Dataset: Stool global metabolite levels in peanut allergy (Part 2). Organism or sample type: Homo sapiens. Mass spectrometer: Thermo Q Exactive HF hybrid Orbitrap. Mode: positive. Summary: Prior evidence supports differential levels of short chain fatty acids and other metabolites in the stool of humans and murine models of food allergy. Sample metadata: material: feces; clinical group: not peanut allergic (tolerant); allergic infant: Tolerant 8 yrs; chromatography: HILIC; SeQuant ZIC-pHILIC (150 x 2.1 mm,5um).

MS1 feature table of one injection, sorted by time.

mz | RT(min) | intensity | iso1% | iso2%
168.9465 | 23.58 | 1.8e5 | - | -
163.1333 | 23.61 | 2.7e5 | - | -
171.1496 | 23.65 | 2.5e5 | - | -
171.1132 | 23.65 | 1.4e5 | - | -
103.1425 | 23.67 | 1.3e5 | - | -
120.9728 | 23.71 | 1.4e5 | - | -
103.1045 | 23.73 | 1.4e5 | 12 | -
122.0068 | 23.77 | 1.4e5 | - | -
103.1045 | 23.90 | 1.3e5 | - | -
80.0373 | 23.92 | 1.4e5 | - | -
145.1340 | 23.92 | 1.4e5 | - | -
116.0712 | 23.96 | 1.5e5 | - | -
120.9729 | 23.96 | 1.4e5 | 11 | 4
202.1916 | 23.98 | 3.8e5 | 9 | -
122.0069 | 23.98 | 1.6e5 | - | -
80.0632 | 24.04 | 1.4e5 | - | -
80.0373 | 24.07 | 1.5e5 | - | -
103.1047 | 24.09 | 1.3e5 | - | -
202.1918 | 24.11 | 3.8e5 | - | -
213.0987 | 24.13 | 2.1e5 | - | -
103.1428 | 24.13 | 1.4e5 | - | -
120.9728 | 24.13 | 1.4e5 | - | -
116.0713 | 24.15 | 1.7e5 | - | -
146.9809 | 24.26 | 1.4e5 | - | -
117.0916 | 24.28 | 1.5e5 | - | -
103.1043 | 24.30 | 1.4e5 | 12 | -
80.0371 | 24.32 | 1.5e5 | - | -
213.0988 | 24.34 | 2.6e5 | - | -
80.0373 | 24.40 | 1.7e5 | - | -
103.1427 | 24.40 | 1.4e5 | - | -
122.0069 | 24.43 | 1.7e5 | 14 | 13
163.1333 | 24.47 | 2.6e5 | 7 | -
171.1496 | 24.47 | 2.2e5 | - | -
171.1133 | 24.47 | 1.4e5 | - | -
213.0989 | 24.49 | 2.7e5 | - | -
80.0633 | 24.49 | 1.8e5 | - | -
137.9843 | 24.49 | 1.3e5 | - | -
144.9825 | 24.51 | 3.7e5 | - | -
314.2104 | 24.53 | 3.7e5 | - | -
80.0375 | 24.53 | 1.5e5 | - | -
